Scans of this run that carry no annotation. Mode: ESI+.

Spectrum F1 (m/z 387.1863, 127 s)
[102.037, 6]  [111.016, 10]  [123.045, 6]  [136.076, 7]  [146.023, 6]  [148.061, 7]  [151.050, 9]  [156.002, 7]  [159.089, 6]  [159.123, 6]  [159.916, 6]  [172.074, 7]  [191.126, 6]  [234.038, 7]  [237.132, 7]  [246.058, 9]  [253.019, 9]  [266.110, 6]  [275.117, 7]  [291.048, 7]  [297.155, 14]  [316.166, 7]  [330.661, 7]  [338.189, 8]  [371.235, 15]  [377.689, 9]  [384.258, 11]  [387.187, 100]

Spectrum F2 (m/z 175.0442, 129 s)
[97.998, 2]  [107.012, 2]  [117.039, 3]  [126.045, 4]  [133.017, 2]  [133.036, 7]  [134.040, 2]  [142.037, 4]  [146.040, 24]  [150.996, 2]  [151.034, 3]  [155.046, 40]  [175.044, 100]

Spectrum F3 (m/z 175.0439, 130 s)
[89.010, 2]  [104.030, 2]  [107.020, 2]  [115.010, 1]  [119.031, 1]  [126.044, 3]  [132.037, 2]  [133.033, 6]  [135.051, 2]  [146.041, 20]  [151.027, 2]  [155.047, 29]  [156.048, 1]  [169.004, 2]  [175.044, 100]

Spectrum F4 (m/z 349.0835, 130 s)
[115.010, 4]  [132.065, 2]  [144.062, 3]  [163.028, 5]  [166.062, 2]  [171.156, 2]  [175.788, 2]  [177.040, 9]  [180.025, 2]  [203.056, 5]  [205.043, 2]  [205.111, 2]  [207.054, 2]  [221.071, 12]  [222.074, 2]  [239.083, 3]  [239.812, 2]  [243.108, 2]  [247.082, 2]  [265.095, 5]  [268.096, 2]  [275.093, 2]  [291.072, 13]  [300.271, 2]  [340.672, 2]  [347.130, 2]  [347.170, 3]  [349.083, 100]

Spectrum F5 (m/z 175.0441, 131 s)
[82.083, 1]  [92.019, 2]  [114.051, 1]  [115.007, 4]  [117.036, 1]  [118.064, 1]  [126.044, 7]  [133.033, 8]  [135.047, 2]  [140.022, 2]  [142.039, 3]  [146.044, 17]  [151.007, 1]  [155.047, 19]  [161.052, 2]  [175.044, 100]

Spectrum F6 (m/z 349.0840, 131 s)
[92.052, 4]  [115.006, 5]  [142.999, 4]  [146.109, 3]  [151.030, 6]  [155.085, 3]  [159.033, 5]  [168.942, 3]  [179.042, 3]  [181.038, 8]  [186.993, 4]  [195.050, 10]  [221.067, 22]  [221.106, 5]  [222.073, 4]  [233.071, 5]  [239.077, 4]  [247.083, 5]  [247.106, 4]  [257.084, 4]  [257.124, 4]  [263.057, 5]  [265.097, 8]  [276.122, 5]  [291.077, 9]  [337.419, 4]  [340.179, 4]  [349.083, 100]

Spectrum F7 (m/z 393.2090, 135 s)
[90.115, 33]  [123.118, 31]  [129.103, 39]  [151.102, 33]  [154.071, 48]  [158.030, 65]  [173.061, 47]  [218.036, 52]  [246.151, 49]  [250.070, 33]  [270.048, 40]  [277.097, 36]  [346.165, 40]  [348.715, 36]  [355.065, 35]  [363.167, 39]  [369.004, 45]  [372.092, 33]  [373.200, 61]  [376.201, 35]  [377.098, 32]  [382.145, 37]  [383.212, 32]  [383.973, 48]  [388.898, 39]  [391.092, 33]  [391.134, 100]  [391.175, 56]

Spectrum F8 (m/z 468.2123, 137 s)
[89.061, 28]  [116.072, 8]  [149.032, 7]  [152.119, 11]  [158.054, 10]  [194.041, 8]  [237.135, 9]  [267.092, 9]  [276.016, 8]  [283.093, 7]  [307.194, 8]  [320.010, 9]  [344.083, 10]  [348.242, 10]  [359.100, 8]  [371.087, 7]  [371.230, 63]  [372.121, 7]  [372.230, 24]  [385.200, 9]  [388.254, 100]  [389.251, 8]  [393.201, 8]  [405.913, 7]  [435.211, 8]  [438.662, 8]  [459.212, 8]  [466.705, 8]

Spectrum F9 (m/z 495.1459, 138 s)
[127.039, 5]  [141.023, 6]  [173.050, 7]  [201.042, 6]  [203.120, 6]  [213.089, 5]  [225.096, 5]  [235.109, 5]  [243.107, 5]  [295.098, 5]  [300.113, 8]  [305.171, 5]  [319.158, 5]  [331.694, 6]  [350.146, 9]  [352.053, 5]  [352.123, 7]  [375.197, 5]  [398.803, 9]  [411.977, 6]  [420.171, 5]  [475.176, 8]  [478.489, 6]  [479.238, 9]  [492.264, 5]  [493.064, 5]  [493.258, 13]  [495.149, 100]

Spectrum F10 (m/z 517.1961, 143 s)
[84.042, 6]  [85.027, 6]  [115.051, 7]  [115.085, 6]  [169.057, 7]  [177.043, 6]  [181.102, 6]  [196.060, 12]  [216.112, 8]  [226.117, 6]  [253.060, 7]  [256.064, 6]  [353.224, 6]  [360.126, 9]  [368.158, 7]  [371.204, 7]  [385.098, 6]  [404.656, 6]  [421.143, 7]  [432.273, 9]  [434.275, 6]  [437.122, 6]  [437.237, 100]  [438.236, 34]  [476.140, 10]  [497.111, 12]  [506.135, 8]  [515.308, 7]

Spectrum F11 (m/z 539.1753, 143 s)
[130.057, 5]  [133.064, 5]  [138.089, 6]  [147.108, 6]  [165.110, 5]  [171.112, 4]  [175.074, 5]  [184.946, 5]  [197.043, 5]  [201.121, 5]  [203.096, 5]  [207.121, 5]  [316.200, 5]  [358.210, 5]  [361.086, 5]  [375.118, 5]  [380.707, 5]  [384.822, 5]  [390.115, 5]  [407.128, 4]  [419.224, 14]  [420.231, 5]  [437.232, 5]  [466.701, 5]  [516.505, 5]  [536.221, 5]  [537.170, 4]  [539.176, 100]

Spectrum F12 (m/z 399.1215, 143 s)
[87.047, 6]  [116.071, 6]  [131.087, 5]  [133.088, 6]  [133.968, 6]  [149.111, 5]  [172.075, 6]  [172.119, 6]  [175.040, 5]  [198.075, 5]  [225.068, 6]  [269.089, 10]  [285.004, 7]  [285.157, 7]  [297.062, 7]  [304.159, 9]  [331.025, 6]  [333.042, 6]  [335.079, 6]  [341.077, 6]  [341.117, 68]  [342.122, 8]  [343.118, 6]  [353.095, 7]  [379.121, 17]  [381.070, 6]  [397.221, 7]  [399.125, 100]

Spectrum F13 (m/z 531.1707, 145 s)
[82.896, 6]  [86.094, 6]  [133.085, 14]  [151.138, 6]  [172.080, 5]  [186.078, 5]  [206.148, 5]  [207.054, 10]  [213.087, 9]  [235.009, 5]  [307.057, 6]  [311.066, 5]  [314.086, 7]  [314.142, 8]  [356.201, 7]  [388.660, 5]  [393.212, 13]  [409.079, 6]  [431.256, 7]  [432.283, 14]  [437.237, 60]  [438.238, 6]  [451.216, 100]  [452.221, 20]  [453.205, 7]  [467.073, 5]  [504.927, 5]  [529.313, 7]

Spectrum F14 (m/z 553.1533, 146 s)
[83.046, 10]  [156.006, 14]  [217.099, 9]  [235.113, 11]  [242.971, 13]  [252.118, 10]  [271.029, 29]  [280.873, 10]  [285.130, 15]  [294.023, 11]  [294.132, 9]  [302.113, 9]  [344.143, 10]  [351.186, 10]  [356.190, 11]  [442.207, 10]  [459.026, 10]  [462.433, 11]  [465.493, 10]  [473.204, 100]  [474.199, 14]  [474.327, 13]  [502.088, 10]  [512.173, 12]  [535.297, 11]  [551.043, 11]  [551.156, 10]  [553.154, 22]

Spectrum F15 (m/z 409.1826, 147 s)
[349.184, 14]  [407.188, 100]  [409.183, 72]

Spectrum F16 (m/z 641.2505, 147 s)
[89.059, 21]  [133.085, 23]  [156.012, 13]  [177.110, 10]  [221.141, 4]  [271.031, 15]  [371.227, 100]  [372.229, 18]

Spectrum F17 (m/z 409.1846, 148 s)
[349.183, 12]  [407.188, 100]

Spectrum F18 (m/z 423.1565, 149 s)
[207.054, 4]  [363.163, 19]  [421.168, 100]  [423.156, 61]

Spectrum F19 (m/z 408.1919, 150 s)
[349.183, 66]  [350.187, 13]  [408.193, 100]

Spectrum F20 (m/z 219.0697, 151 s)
[85.977, 3]  [115.005, 2]  [126.021, 1]  [126.044, 7]  [127.021, 1]  [133.035, 2]  [135.046, 3]  [137.041, 2]  [139.052, 8]  [146.041, 9]  [148.054, 4]  [155.047, 3]  [159.052, 1]  [161.066, 11]  [162.067, 1]  [167.818, 1]  [168.054, 12]  [175.028, 1]  [177.047, 2]  [181.043, 3]  [189.037, 1]  [190.068, 15]  [195.053, 4]  [196.073, 2]  [204.068, 2]  [207.058, 2]  [217.186, 2]  [219.070, 100]

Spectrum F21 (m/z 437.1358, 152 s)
[86.098, 1]  [98.126, 2]  [133.062, 1]  [173.074, 1]  [177.040, 1]  [178.047, 3]  [195.055, 3]  [197.100, 1]  [203.054, 2]  [207.051, 3]  [221.065, 5]  [221.167, 1]  [224.082, 1]  [233.068, 2]  [241.103, 2]  [247.092, 3]  [247.156, 1]  [251.082, 2]  [251.157, 2]  [265.093, 2]  [277.096, 6]  [291.106, 2]  [321.127, 2]  [335.103, 2]  [362.746, 1]  [379.124, 13]  [435.223, 7]  [437.135, 100]

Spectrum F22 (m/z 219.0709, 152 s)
[90.055, 3]  [115.001, 2]  [133.032, 2]  [136.084, 2]  [139.052, 6]  [139.179, 2]  [140.066, 2]  [142.085, 2]  [146.042, 15]  [149.130, 2]  [155.047, 4]  [161.028, 3]  [161.064, 15]  [163.022, 1]  [164.066, 2]  [168.054, 12]  [169.057, 2]  [173.081, 3]  [177.048, 1]  [178.938, 2]  [181.059, 3]  [190.068, 23]  [200.077, 2]  [202.996, 2]  [203.019, 2]  [207.047, 2]  [209.031, 2]  [219.071, 100]

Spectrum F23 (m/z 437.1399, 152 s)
[84.046, 3]  [113.961, 3]  [148.088, 2]  [175.087, 2]  [177.046, 6]  [194.079, 3]  [201.102, 2]  [207.055, 4]  [210.079, 2]  [221.070, 3]  [222.954, 3]  [233.069, 4]  [245.057, 2]  [251.078, 5]  [299.103, 5]  [305.159, 3]  [331.147, 3]  [352.263, 3]  [353.013, 3]  [360.109, 3]  [363.160, 4]  [375.157, 2]  [379.128, 16]  [395.262, 3]  [403.079, 3]  [417.093, 3]  [435.217, 25]  [437.138, 100]

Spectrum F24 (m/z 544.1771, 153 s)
[124.075, 20]  [126.095, 10]  [131.048, 6]  [138.091, 63]  [139.096, 6]  [163.084, 10]  [194.112, 11]  [195.018, 6]  [201.141, 8]  [216.138, 6]  [245.081, 6]  [268.939, 6]  [357.215, 5]  [359.081, 8]  [385.086, 26]  [390.057, 11]  [390.077, 11]  [403.095, 100]  [404.093, 23]  [405.099, 8]  [407.090, 50]  [424.081, 6]  [427.227, 8]  [458.224, 7]  [504.762, 8]  [541.225, 6]  [541.277, 8]  [544.175, 73]

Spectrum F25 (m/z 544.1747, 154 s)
[132.102, 6]  [133.087, 6]  [138.091, 70]  [163.090, 13]  [168.065, 6]  [249.078, 6]  [308.093, 9]  [314.042, 6]  [325.064, 7]  [342.077, 7]  [342.228, 6]  [357.087, 12]  [358.089, 6]  [372.049, 8]  [385.082, 16]  [386.089, 11]  [387.083, 6]  [390.067, 8]  [403.094, 100]  [404.100, 21]  [405.073, 7]  [405.102, 14]  [406.141, 7]  [407.091, 25]  [408.095, 7]  [409.102, 8]  [415.251, 14]  [544.176, 71]

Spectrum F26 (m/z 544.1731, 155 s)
[124.070, 8]  [133.082, 6]  [138.091, 63]  [168.064, 6]  [188.111, 10]  [201.081, 6]  [203.075, 7]  [221.090, 7]  [245.083, 6]  [247.115, 6]  [302.115, 9]  [312.297, 7]  [357.085, 11]  [372.048, 8]  [385.089, 17]  [390.061, 18]  [391.073, 9]  [403.099, 100]  [404.095, 16]  [405.097, 21]  [407.091, 25]  [408.096, 15]  [410.086, 6]  [412.154, 7]  [415.248, 18]  [473.193, 6]  [542.229, 11]  [544.172, 79]

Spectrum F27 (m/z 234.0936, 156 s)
[135.048, 2]  [139.051, 12]  [146.042, 6]  [148.053, 3]  [151.023, 2]  [152.060, 3]  [155.047, 5]  [159.049, 3]  [161.065, 30]  [163.028, 4]  [168.055, 2]  [174.073, 7]  [177.039, 1]  [181.038, 3]  [183.077, 26]  [184.077, 2]  [189.041, 1]  [190.066, 3]  [195.053, 1]  [196.085, 3]  [203.073, 3]  [205.038, 2]  [205.090, 23]  [207.054, 7]  [212.081, 4]  [221.071, 3]  [225.066, 1]  [234.094, 100]

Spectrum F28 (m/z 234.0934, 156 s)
[117.039, 1]  [126.046, 3]  [138.050, 2]  [139.052, 15]  [145.017, 3]  [146.042, 3]  [147.042, 2]  [148.056, 3]  [151.029, 1]  [152.058, 4]  [155.050, 3]  [159.051, 2]  [161.065, 20]  [163.030, 4]  [168.054, 5]  [174.073, 3]  [181.040, 2]  [181.061, 2]  [183.078, 18]  [189.041, 3]  [196.082, 4]  [205.091, 21]  [207.055, 4]  [212.079, 2]  [221.064, 1]  [225.062, 2]  [225.092, 2]  [234.093, 100]

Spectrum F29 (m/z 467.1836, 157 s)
[349.183, 4]  [407.189, 20]  [465.194, 100]  [467.187, 15]

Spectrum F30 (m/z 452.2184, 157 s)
[393.210, 57]  [394.214, 9]  [452.219, 100]

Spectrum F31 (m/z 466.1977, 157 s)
[349.184, 21]  [350.188, 4]  [407.188, 99]  [408.192, 17]  [409.196, 4]  [466.198, 100]

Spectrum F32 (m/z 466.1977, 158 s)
[349.183, 20]  [407.189, 85]  [408.192, 14]  [466.198, 100]

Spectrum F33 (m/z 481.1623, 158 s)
[84.042, 1]  [145.018, 1]  [151.031, 1]  [159.032, 1]  [175.030, 1]  [189.045, 3]  [195.056, 1]  [207.057, 2]  [221.070, 1]  [233.074, 5]  [239.077, 1]  [239.101, 1]  [239.146, 1]  [251.079, 2]  [265.094, 2]  [277.094, 3]  [291.108, 2]  [338.044, 1]  [419.193, 1]  [423.157, 9]  [424.154, 3]  [437.168, 2]  [438.171, 1]  [442.195, 1]  [452.139, 1]  [478.741, 1]  [479.246, 3]  [481.161, 100]

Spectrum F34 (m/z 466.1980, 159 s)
[349.183, 18]  [407.189, 85]  [408.194, 15]  [466.198, 100]

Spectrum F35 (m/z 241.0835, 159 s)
[84.080, 2]  [126.045, 3]  [129.031, 2]  [130.045, 2]  [139.051, 9]  [146.040, 7]  [148.059, 5]  [150.992, 2]  [151.029, 2]  [152.056, 2]  [155.047, 7]  [159.049, 7]  [161.064, 13]  [163.026, 3]  [164.042, 2]  [165.092, 2]  [168.053, 21]  [169.053, 2]  [181.060, 8]  [183.077, 11]  [189.044, 3]  [190.067, 23]  [203.071, 3]  [207.051, 6]  [208.058, 2]  [212.081, 22]  [218.080, 5]  [241.083, 100]

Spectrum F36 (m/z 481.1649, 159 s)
[89.059, 5]  [133.084, 6]  [135.093, 4]  [221.070, 7]  [423.152, 6]  [461.282, 19]  [478.312, 9]  [479.249, 8]  [479.312, 5]  [481.164, 100]

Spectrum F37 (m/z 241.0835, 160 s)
[120.025, 7]  [121.015, 5]  [135.050, 4]  [137.040, 6]  [139.047, 7]  [146.041, 10]  [147.013, 5]  [148.057, 21]  [155.045, 6]  [161.065, 6]  [162.068, 6]  [167.085, 7]  [168.055, 17]  [173.031, 6]  [180.065, 6]  [181.056, 5]  [181.110, 5]  [183.083, 8]  [190.066, 13]  [194.081, 4]  [195.076, 7]  [203.071, 12]  [207.055, 5]  [212.082, 43]  [219.086, 8]  [219.229, 7]  [221.069, 14]  [241.084, 100]

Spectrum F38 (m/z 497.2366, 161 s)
[225.092, 5]  [437.237, 17]  [466.267, 8]  [494.281, 5]  [495.241, 100]  [495.297, 51]  [497.238, 55]

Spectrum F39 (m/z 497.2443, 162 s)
[437.236, 12]  [495.242, 100]  [497.245, 5]

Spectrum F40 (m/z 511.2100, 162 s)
[133.087, 1]  [145.017, 1]  [177.043, 2]  [181.060, 1]  [189.042, 3]  [207.055, 6]  [221.071, 2]  [222.141, 1]  [233.068, 9]  [251.080, 6]  [259.085, 1]  [277.095, 5]  [281.128, 1]  [291.110, 1]  [295.109, 1]  [335.098, 1]  [336.146, 1]  [365.145, 1]  [379.168, 1]  [392.192, 1]  [409.177, 2]  [453.204, 2]  [454.228, 1]  [467.211, 1]  [467.243, 1]  [508.284, 1]  [509.201, 1]  [511.210, 100]

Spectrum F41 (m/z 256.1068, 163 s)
[126.043, 2]  [139.052, 8]  [145.020, 2]  [146.044, 6]  [148.055, 2]  [152.058, 3]  [159.049, 6]  [161.066, 12]  [163.027, 5]  [168.054, 6]  [174.073, 5]  [177.059, 2]  [181.036, 2]  [181.060, 2]  [183.078, 17]  [184.079, 2]  [189.045, 2]  [190.064, 1]  [196.085, 3]  [203.076, 3]  [205.092, 21]  [207.054, 6]  [225.091, 2]  [227.104, 4]  [233.068, 4]  [234.098, 2]  [251.080, 6]  [256.107, 100]

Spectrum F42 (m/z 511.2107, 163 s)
[233.069, 4]  [393.212, 5]  [451.215, 13]  [509.221, 100]  [511.210, 66]

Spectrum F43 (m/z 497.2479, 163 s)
[437.236, 12]  [495.242, 100]  [497.246, 5]

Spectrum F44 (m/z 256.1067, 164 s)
[137.036, 3]  [139.052, 7]  [145.020, 3]  [146.041, 10]  [148.057, 6]  [152.061, 5]  [155.045, 6]  [159.051, 3]  [161.064, 30]  [168.052, 10]  [174.072, 9]  [177.019, 2]  [181.039, 5]  [181.065, 10]  [183.078, 30]  [191.981, 2]  [196.083, 9]  [203.076, 7]  [205.092, 25]  [207.055, 10]  [225.087, 7]  [226.995, 3]  [227.106, 10]  [233.068, 9]  [234.094, 5]  [247.082, 5]  [251.077, 4]  [256.106, 100]

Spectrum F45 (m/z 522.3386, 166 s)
[89.060, 47]  [133.086, 48]  [177.112, 21]  [221.139, 7]  [265.163, 4]  [503.306, 100]  [504.310, 21]  [505.311, 5]  [520.333, 92]  [522.337, 5]

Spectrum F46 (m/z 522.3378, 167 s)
[89.060, 45]  [133.086, 46]  [177.112, 23]  [221.138, 7]  [503.306, 100]  [504.309, 21]  [505.312, 5]  [520.333, 92]  [522.337, 5]

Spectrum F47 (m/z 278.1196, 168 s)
[126.044, 3]  [133.016, 3]  [139.052, 8]  [145.018, 3]  [146.042, 8]  [152.059, 8]  [155.047, 6]  [161.064, 14]  [163.027, 7]  [168.054, 10]  [174.073, 9]  [181.063, 9]  [183.078, 17]  [189.043, 4]  [190.071, 3]  [196.085, 10]  [203.076, 5]  [205.092, 9]  [207.052, 7]  [218.101, 3]  [225.088, 6]  [227.105, 14]  [234.095, 4]  [247.099, 3]  [249.118, 7]  [251.080, 7]  [256.109, 3]  [278.120, 100]

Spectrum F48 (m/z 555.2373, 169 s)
[437.236, 5]  [495.241, 17]  [553.247, 100]  [555.242, 13]

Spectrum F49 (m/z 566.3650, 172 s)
[89.060, 37]  [133.086, 36]  [177.112, 15]  [221.138, 4]  [547.333, 63]  [548.336, 16]  [549.338, 5]  [564.359, 100]  [566.365, 6]

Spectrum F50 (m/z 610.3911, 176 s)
[89.060, 25]  [133.086, 28]  [177.112, 12]  [591.359, 44]  [592.362, 12]  [608.385, 100]  [610.391, 6]

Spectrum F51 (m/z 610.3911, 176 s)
[89.060, 30]  [133.086, 32]  [177.112, 12]  [591.359, 44]  [592.362, 11]  [608.386, 100]  [610.390, 7]

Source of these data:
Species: Homo sapiens
MS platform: maXis impact HD
Extract: 90% ethanol-water
Method: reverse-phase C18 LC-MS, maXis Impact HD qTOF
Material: stool (fecal swab)
Title: American Gut Phase 1 - Metabolomics
